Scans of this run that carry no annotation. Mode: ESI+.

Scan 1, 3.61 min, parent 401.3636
**DOMINANT (60-100%)** 133.0664	145.0674	357.1634
**MAJOR (25-60%)** 251.1236	313.1465	177.0739	195.1109	295.0948	189.0049	207.0857	215.0475
**MINOR (5-25%)** 383.1773	232.9644	163.0334	384.1071	171.0899	127.0863	339.1230	337.9934	340.1568	151.0089	366.0633	358.1492	239.1625	348.0432	283.1768	341.0050
**TRACE (0-5%)** 365.7235

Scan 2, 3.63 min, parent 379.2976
**DOMINANT (60-100%)** 360.1573	159.1213	361.0398
**MAJOR (25-60%)** 362.1455	363.2541	251.0437	334.0742	333.1322	170.9987	269.0467	253.1618	356.0077	342.9958
**MINOR (5-25%)** 317.8670	250.1083	334.9923	376.3597	301.8365	183.1156	279.1750	283.1203	264.1448	251.9777	195.0276	318.8968	308.2733	279.9282	319.2141

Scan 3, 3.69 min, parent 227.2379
**DOMINANT (60-100%)** 167.0426	183.0425
**MINOR (5-25%)** 165.0793	209.0087
**TRACE (0-5%)** 191.9285	168.0387	197.0213

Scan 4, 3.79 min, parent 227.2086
**DOMINANT (60-100%)** 167.0403
**MAJOR (25-60%)** 183.0149
**MINOR (5-25%)** 208.9811	167.9234
**TRACE (0-5%)** 152.9087	113.0150	151.0220	165.0448

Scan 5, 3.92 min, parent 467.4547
**DOMINANT (60-100%)** 423.1389
**MAJOR (25-60%)** 361.1296
**MINOR (5-25%)** 448.0049	449.0959	405.2598	379.2935	450.0325	417.9907	424.2579	380.1161	212.9877	273.0516	451.2344	439.2404	422.1160	448.2263	139.1227	366.0214	407.0219	445.8967	377.0533
**TRACE (0-5%)** 261.9904	337.9903	405.9597	166.9278	337.0842	404.1154	433.9593

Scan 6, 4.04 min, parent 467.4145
**DOMINANT (60-100%)** 233.9867	233.0363
**MINOR (5-25%)** 423.0720	423.2917	379.1642	255.0219	266.3342	242.9293	406.9905	431.9904	291.1780	215.0215	384.0534	203.2187	424.1827	143.1782	452.0844	235.2318
**TRACE (0-5%)** 449.1778	234.8647	335.1464	450.0578	236.0743	403.9272	405.8657	449.8647	185.0532	216.9596

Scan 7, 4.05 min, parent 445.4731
**DOMINANT (60-100%)** 133.0954	401.1433	239.1071	177.0499	357.1506
**MAJOR (25-60%)** 339.1245	145.0497	215.1472	195.1039	295.0653	251.1234	221.0732
**MINOR (5-25%)** 189.1424	427.1548	207.1431	178.0406	283.1414	313.1326	402.1812	340.1970	171.0978	296.0352	240.0924	252.0868	232.9933	134.0396	259.0474	403.1360

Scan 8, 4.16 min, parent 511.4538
**DOMINANT (60-100%)** 467.1959
**MINOR (5-25%)** 406.0845	468.2061	494.9905	207.9905	423.0650	493.2719	423.2141	465.9257	464.9897	491.0841	423.4073	405.0840	337.1779	173.0844	397.2091	371.8028
**TRACE (0-5%)** 393.1780	445.0618	469.2392	467.6564	449.0530	493.9267	379.2082

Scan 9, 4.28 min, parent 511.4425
**DOMINANT (60-100%)** 493.5847	449.2231	467.1550	480.5219	286.0217	491.5832
**MAJOR (25-60%)** 285.0529	319.9281	469.1208	486.6921	482.1158	273.1110	450.2738	339.1780	495.1037	437.2456	433.0219	405.1633	458.1158	484.0231
**MINOR (5-25%)** 422.9641	494.0844	448.2404	261.0845	469.2758	205.2097	283.9908	476.5523

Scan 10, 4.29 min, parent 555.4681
**DOMINANT (60-100%)** 511.1785
**MAJOR (25-60%)** 536.2365	493.1803
**MINOR (5-25%)** 423.1721	449.2276	535.2668	467.1431	535.9409	405.1396	361.1066	242.9753	421.2722	379.1286	537.5231	512.1737	450.2092
**TRACE (0-5%)** 468.1518	259.0366	407.3080	287.0219	198.9594	465.1776	477.1784	538.3982	273.1425	448.2718	354.9591	494.1545

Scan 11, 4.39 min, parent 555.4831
**DOMINANT (60-100%)** 511.1908
**MAJOR (25-60%)** 494.1136	423.1613	467.1753	512.2042
**MINOR (5-25%)** 287.1426	492.3972	493.2195	316.9908	422.0532	537.9283	537.1204	551.4609	535.6473	523.8727	349.0843	405.1631	476.0543	536.0620	155.0219	449.1465	424.0845	440.8347	303.1040	305.0212	271.0532	394.1472	538.1729

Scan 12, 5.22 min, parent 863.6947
**DOMINANT (60-100%)** 442.1273
**MINOR (5-25%)** 443.0948	444.1234
**TRACE (0-5%)** 398.1315

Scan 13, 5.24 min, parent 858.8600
**DOMINANT (60-100%)** 841.3898
**MAJOR (25-60%)** 842.3669
**MINOR (5-25%)** 440.1153	442.1133	438.1228	439.1088
**TRACE (0-5%)** 797.3401	408.0712	786.1057	823.3177	839.8212	436.1941	838.0790	649.0555	753.1837	793.9393	648.5713	822.2718	647.2177	754.8701	442.4095	437.1803	378.0692	838.9536	820.3649	838.7388	454.0789

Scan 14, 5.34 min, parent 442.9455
**DOMINANT (60-100%)** 398.0789
**MAJOR (25-60%)** 424.1170	356.0764	340.0757	380.1256
**MINOR (5-25%)** 278.0419	432.1669	425.0936	296.1095	312.0256	322.9678	399.1588	313.1132	426.1187	394.1258	357.1370	405.9751	381.0425	260.0068	278.9808	261.9955	396.1089	251.0813	383.1133	179.9976	341.0963	304.0212	308.9742

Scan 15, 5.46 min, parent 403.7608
**DOMINANT (60-100%)** 386.0665
**MAJOR (25-60%)** 368.1218	384.0858
**MINOR (5-25%)** 356.0778	366.1219	245.1051	387.0853	350.1539	340.0848	369.0960	279.0850	261.0690	315.1390	357.0929	385.0795	338.0925	351.1335	332.1365	267.0759	322.1436	325.0723	341.1132
**TRACE (0-5%)** 320.1040	307.1625	323.1030	342.0829	314.1104	304.0226

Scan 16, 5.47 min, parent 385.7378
**DOMINANT (60-100%)** 368.0942
**MINOR (5-25%)** 369.0980	350.0907	356.1137	366.0917	244.0421	230.0671	338.1171
**TRACE (0-5%)** 322.0973	351.0685	261.0604	324.1023	367.0808	245.0836	323.1137	243.0526	348.1017	340.0885

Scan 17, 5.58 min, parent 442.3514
**DOMINANT (60-100%)** 394.1169	424.0815	398.1228
**MAJOR (25-60%)** 425.0934	380.0872	308.9909	356.1276	395.1294
**MINOR (5-25%)** 432.1931	312.0908	381.1386	278.0110	396.0977	384.1551	323.0724	313.0582	340.0537	412.0485	350.1611	377.0180	399.1917	279.0714	260.0394	310.0862	420.4453	376.0225	415.3073	296.0475

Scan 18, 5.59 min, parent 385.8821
**DOMINANT (60-100%)** 368.0868
**MAJOR (25-60%)** 366.0701	338.1129
**MINOR (5-25%)** 350.0813	367.1194	348.0719	369.0955	356.1586	322.0806	320.1282	339.1234	340.1021	230.0713	349.0530	323.0904	261.0456	244.1283	351.0880	243.0342
**TRACE (0-5%)** 341.1281	325.0860	245.1543	215.0239	199.1128	324.0096	300.0843	279.0568	354.1180

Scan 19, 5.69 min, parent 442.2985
**DOMINANT (60-100%)** 424.1045	398.1189	356.0530	278.0229	380.1758
**MAJOR (25-60%)** 426.0753	313.0398	279.0312	423.2275	161.9941	394.0575
**MINOR (5-25%)** 399.0758	396.1782	285.9796	397.1001	432.2132	329.0663	357.0961	266.1155	300.0480	341.0468	399.6587	407.0839	342.1148	301.0882	381.0921	412.0298	260.9072

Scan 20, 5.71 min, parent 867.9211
**DOMINANT (60-100%)** 722.4133
**MAJOR (25-60%)** 723.3914
**MINOR (5-25%)** 414.3217	850.4649	378.3297	415.3308	576.3273
**TRACE (0-5%)** 396.3271	412.3614	720.4332	863.4504	851.5133	864.5005	577.3707	721.4081	704.4459	724.3753

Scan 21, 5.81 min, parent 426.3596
**DOMINANT (60-100%)** 408.1068	382.1048
**MAJOR (25-60%)** 364.0734	262.0277	409.1285	306.0637
**MINOR (5-25%)** 365.1006	407.0401	383.0866	398.1177	410.0848	285.0266	334.0026	290.0125	386.0656	368.0315	338.1179	247.0547	262.9419	273.0291	317.0393	411.2061	232.0047	164.0589	257.1046	391.0601	324.0518	283.0331

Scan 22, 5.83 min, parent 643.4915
**DOMINANT (60-100%)** 599.2515	624.1781	625.1886	623.1780	488.1388	504.1341
**MAJOR (25-60%)** 489.0477	505.1090	356.1902	580.1279	625.9689	595.8956	582.2131	411.2269	627.1165	308.9807	493.2515	511.1868
**MINOR (5-25%)** 612.0234	608.9908	454.0337	606.0668	555.0571	606.9114	598.0594	486.2123	626.2169	361.1799

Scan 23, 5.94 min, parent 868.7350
**DOMINANT (60-100%)** 850.5024
**MAJOR (25-60%)** 851.4360	866.4598
**MINOR (5-25%)** 722.4385	852.3953	380.3354	706.4717	704.3622	720.4023	723.4165
**TRACE (0-5%)** 396.3064	721.2918	705.2531	705.4467	724.3387	381.3390	707.4399	378.3030	414.4093	833.1303

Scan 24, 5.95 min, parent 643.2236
**DOMINANT (60-100%)** 624.0731	599.2916	504.0667	505.0839
**MAJOR (25-60%)** 625.1063	555.3065	356.0728	477.1569	308.9057	600.3180	623.1078	364.0072	581.1423
**MINOR (5-25%)** 609.0555	489.0751	506.0282	513.0008	556.1703	605.9941	543.0214	430.1469	624.2389	487.9958	323.0397	597.3816	583.1019	607.1406	641.1174

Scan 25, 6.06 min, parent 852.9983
**DOMINANT (60-100%)** 706.3998
**MAJOR (25-60%)** 707.3697
**MINOR (5-25%)** 398.3297	708.4312
**TRACE (0-5%)** 399.4018	706.7495	380.2952	560.3262

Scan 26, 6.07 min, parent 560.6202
**DOMINANT (60-100%)** 398.3265
**MAJOR (25-60%)** 399.3193	380.3012
**MINOR (5-25%)** 384.2826	379.7720
**TRACE (0-5%)** 381.3077	197.1122	338.1782	400.2729	381.4632	366.2986	385.3211

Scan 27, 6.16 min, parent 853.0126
**DOMINANT (60-100%)** 706.4244
**MAJOR (25-60%)** 707.3868
**MINOR (5-25%)** 398.3350	708.3834	399.2961
**TRACE (0-5%)** 560.3483

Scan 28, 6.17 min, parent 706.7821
**DOMINANT (60-100%)** 560.3547
**MAJOR (25-60%)** 398.3129	561.3555
**MINOR (5-25%)** 380.2582	562.2681	399.3369
**TRACE (0-5%)** 366.3611

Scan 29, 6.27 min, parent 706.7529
**DOMINANT (60-100%)** 560.3459
**MAJOR (25-60%)** 398.2968	561.3170
**MINOR (5-25%)** 399.3458	562.3396
**TRACE (0-5%)** 380.3487	366.3469

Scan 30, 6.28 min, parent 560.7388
**DOMINANT (60-100%)** 398.2921
**MINOR (5-25%)** 399.3128	380.3060	366.3126	541.0297	542.2266
**TRACE (0-5%)** 400.4025	514.3263	550.5542	382.3228	381.2142	543.3566	526.0870	500.1490	524.1449	543.0426	526.9659

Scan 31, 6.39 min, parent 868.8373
**DOMINANT (60-100%)** 706.4421	722.4484
**MAJOR (25-60%)** 707.4205	866.5045	865.4783	723.4377	398.3590	863.4687
**MINOR (5-25%)** 864.4753	850.4697	720.4429	724.4355	399.3007	708.4382	721.4498	851.5161	848.4521	849.2964	831.1975
**TRACE (0-5%)** 380.3776	560.3788	848.0579	477.0955	830.0872	794.2111	765.1667	719.4321	464.1050

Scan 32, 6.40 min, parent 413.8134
**DOMINANT (60-100%)** 396.2669
**MINOR (5-25%)** 397.2940	394.1429	143.0855	395.2250	368.1288	382.2635	366.0853	354.0660	338.0529	412.1858	251.1230	211.1093	290.0265	209.1527	168.9838	281.9282	348.1008	246.0464	378.0710
**TRACE (0-5%)** 173.0408	223.0653	195.1196	339.2884	267.1459	325.0662	301.1310	367.0221

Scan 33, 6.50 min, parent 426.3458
**DOMINANT (60-100%)** 324.0615
**MAJOR (25-60%)** 307.0241	325.0815
**MINOR (5-25%)** 340.0615	408.0914	378.0789	390.0208	391.1444	297.1452	209.9645	382.0725	360.0731	361.9684	308.0215	409.0693	372.0730	380.1380	337.1320	410.2007	289.9971	407.2118	393.0651	383.1393
**TRACE (0-5%)** 240.0533	239.0489	296.1034	368.0621	340.9584

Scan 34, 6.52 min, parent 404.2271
**DOMINANT (60-100%)** 368.0762
**MAJOR (25-60%)** 386.0819	199.1081	356.0986
**MINOR (5-25%)** 227.0603	245.0634	350.1046	369.0804	263.0582	251.1207	217.0674	385.0448	322.0930	387.0450	125.0960	351.0912
**TRACE (0-5%)** 297.1209	320.1037	339.0110	249.0359	340.1200	332.1039	187.0537	200.1228	292.0885	355.2250	252.0771	304.1061

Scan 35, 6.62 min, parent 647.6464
**DOMINANT (60-100%)** 603.2714	629.2746
**MAJOR (25-60%)** 630.2794	604.3221	557.2892
**MINOR (5-25%)** 585.2788	601.3260	619.3155	611.2365	575.2656	558.3095	576.2439	500.2798	631.2784	612.2771	559.3315	583.2842	586.2194
**TRACE (0-5%)** 602.2567	605.2471	472.2642	501.3768	516.2153	620.2128	506.2665	534.3439

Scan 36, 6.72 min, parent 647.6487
**DOMINANT (60-100%)** 603.3157	629.2760
**MAJOR (25-60%)** 604.2793	557.3254	630.2707
**MINOR (5-25%)** 619.3256	601.2994	585.2869	611.2728	575.3320	500.3317	605.3015	602.3325	558.3845	631.2847	576.3212	506.2993
**TRACE (0-5%)** 559.3124	612.2241	387.2267	586.2748	501.3774	583.3080	528.2764	534.2150	472.2900	620.1866	490.2722

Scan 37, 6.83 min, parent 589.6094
**DOMINANT (60-100%)** 322.1688	393.1757
**MINOR (5-25%)** 381.1812	209.0877	323.1651	268.0755	181.1158	394.1830	294.0873	476.2142	210.1089
**TRACE (0-5%)** 382.1790	392.6831	573.1146	544.3560	182.1476	267.8064	242.0535	269.1236	197.0855	571.2048

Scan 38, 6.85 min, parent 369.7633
**DOMINANT (60-100%)** 352.1052
**MAJOR (25-60%)** 334.0992
**MINOR (5-25%)** 230.0537	350.1027	335.0802	324.1353	353.0865	306.1558	284.0877	351.1537	322.1029
**TRACE (0-5%)** 285.0716	316.0633	267.0860	307.1257	291.0889	309.1393	325.0726	308.1041	263.0879	231.0764	327.1304	317.0599	218.0644	197.0813	326.1249	244.0345	265.1052

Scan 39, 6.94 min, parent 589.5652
**DOMINANT (60-100%)** 322.0991	393.1786
**MAJOR (25-60%)** 381.1746
**MINOR (5-25%)** 209.0968	323.1802	181.0980	268.1248	294.0613	476.2102	394.2029	382.1589
**TRACE (0-5%)** 365.0420	210.1230	527.1014	393.9584	182.0872	392.2724	571.3229	580.1791	477.1617	197.1075	571.1469	321.3074	570.0024

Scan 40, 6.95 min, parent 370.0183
**DOMINANT (60-100%)** 352.0925
**MAJOR (25-60%)** 334.1091	353.1012
**MINOR (5-25%)** 335.1031	230.0127	306.1204	285.1006	324.0783	350.1092	307.0476	284.0373
**TRACE (0-5%)** 309.0901	317.0791	267.0429	258.9974	186.9688	230.9939	289.0405	244.0557	234.0735	321.9980	316.0299	292.0374	287.0943	308.0982	340.1199	325.1167	171.0508

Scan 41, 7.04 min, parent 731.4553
**DOMINANT (60-100%)** 671.3023
**MAJOR (25-60%)** 672.2845
**MINOR (5-25%)** 673.2939	509.2590
**TRACE (0-5%)** 493.2181	510.2274

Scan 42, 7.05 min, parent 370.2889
**DOMINANT (60-100%)** 352.1340
**MAJOR (25-60%)** 334.1193
**MINOR (5-25%)** 353.1419	306.0811	324.1245	335.0964	316.0955	307.0500	285.1054	218.0789	308.0999
**TRACE (0-5%)** 325.1067	291.1081	309.1217	305.0903	326.1360	230.0479	279.1065	227.0659	350.1494	342.1394	288.0917	322.1981	327.1162	190.0316	266.9879	199.0960	269.0884

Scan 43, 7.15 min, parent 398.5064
**DOMINANT (60-100%)** 327.2578	253.1526
**MAJOR (25-60%)** 157.0488	380.2255	396.1939	159.1144	382.2618	145.0730	142.0269	121.0316
**MINOR (5-25%)** 155.0470	211.0476	117.0356	383.2180	128.9609	151.0530	355.1157	184.0714	143.0919	147.1111	328.1496	246.1376	242.1467	369.1781	175.0831	197.9904	368.2651	197.1427

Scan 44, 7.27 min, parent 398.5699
**DOMINANT (60-100%)** 383.2785	157.0437	126.1292	253.1197	382.1376	211.0803	159.0476
**MAJOR (25-60%)** 327.2324	396.2231	380.2393	391.2095	197.0704	155.0794	128.0749	150.0673	353.1144	173.0240	350.1786	142.0136	120.0187	144.9821	383.4345	213.1357	161.1787	354.1169
**MINOR (5-25%)** 183.0989	131.0266	199.0980

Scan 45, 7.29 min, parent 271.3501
**DOMINANT (60-100%)** 251.1188	243.1447	226.0065
**MAJOR (25-60%)** 228.9957	161.0366	169.0484	195.1084	239.0111	227.1474	199.0573	252.1467	215.1783	160.0220	256.8654	175.0304
**MINOR (5-25%)** 225.0842	253.0531	197.0219	213.0220	208.1779	126.0839	233.0844	151.1151	248.2476	211.1154

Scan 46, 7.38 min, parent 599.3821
**DOMINANT (60-100%)** 580.1259	581.0406	555.1850	582.1953
**MAJOR (25-60%)** 539.1628	418.9808	582.9725	555.3993	551.6480	360.0548	542.0272	556.2603	377.1126
**MINOR (5-25%)** 455.1425	567.9824	519.0394	497.0934	225.0222	564.1380	554.3340	465.1934	501.0531	581.2396	361.1261	537.1498	288.0531	350.2093	563.1594

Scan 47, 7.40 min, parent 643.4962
**DOMINANT (60-100%)** 626.1021	617.3914	599.2227	627.2112	624.1006	623.2178
**MAJOR (25-60%)** 625.0874	581.2158	504.2103	405.1527
**MINOR (5-25%)** 514.2339	598.6118	608.0552	511.1603	632.5258	556.2087	532.2122	579.0849	500.2175	598.0592	607.0710	600.1508	601.3519	576.1799	285.0381	612.0483	605.2100	625.4780

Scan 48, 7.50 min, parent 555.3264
**DOMINANT (60-100%)** 493.3556	537.1679
**MAJOR (25-60%)** 536.1686	511.1423	494.1675	541.9490	538.0173	538.9375	527.1187	465.2723	526.0243	492.1219	429.0379
**MINOR (5-25%)** 469.9992	535.9226	405.1274	467.1923	448.1088	469.1070	424.9906	340.0943	471.9930	393.0621	513.2180	421.1631	491.1926	398.1414	512.2145

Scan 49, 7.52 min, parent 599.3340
**DOMINANT (60-100%)** 580.1011
**MAJOR (25-60%)** 555.2361	582.1130	368.0497	580.9868	436.1895	352.0825	563.1386	566.1185	537.1865	493.2022
**MINOR (5-25%)** 511.2532	553.1341	579.1718	539.2559	385.9088	467.1949	540.1946	566.8696	561.9958	589.4609	512.1940	554.0383	505.0915	564.0837	546.8717	398.3403	390.1204

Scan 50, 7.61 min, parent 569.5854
**DOMINANT (60-100%)** 509.2546
**MAJOR (25-60%)** 510.2495
**MINOR (5-25%)** 353.1669	511.2173

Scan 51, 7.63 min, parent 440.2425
**DOMINANT (60-100%)** 338.1096
**MAJOR (25-60%)** 421.1348	339.0929	423.2582
**MINOR (5-25%)** 321.1057	422.1284	290.0188	404.0851	392.1215	399.0840	305.1201	393.2912	405.0621	381.1516	426.3825	395.0537	405.3210	274.1006	432.2406	281.0436	393.9926	326.0769	355.0510	310.8448	412.2330	390.0141	414.2966	283.0892

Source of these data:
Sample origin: Fungi
MS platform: amaZon X
Study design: Crude extracts of many fungal strains isolated from plant root endosphere were profiled by UPLC-ESI-MS/MS for chemotaxonomy. Each run is a different strain in pure culture.
Preparation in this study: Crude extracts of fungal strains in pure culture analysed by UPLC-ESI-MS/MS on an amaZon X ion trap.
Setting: root endosphere isolate
Method: UPLC-ESI-MS/MS, amaZon X
Material: crude extract of pure fungal culture
Dataset: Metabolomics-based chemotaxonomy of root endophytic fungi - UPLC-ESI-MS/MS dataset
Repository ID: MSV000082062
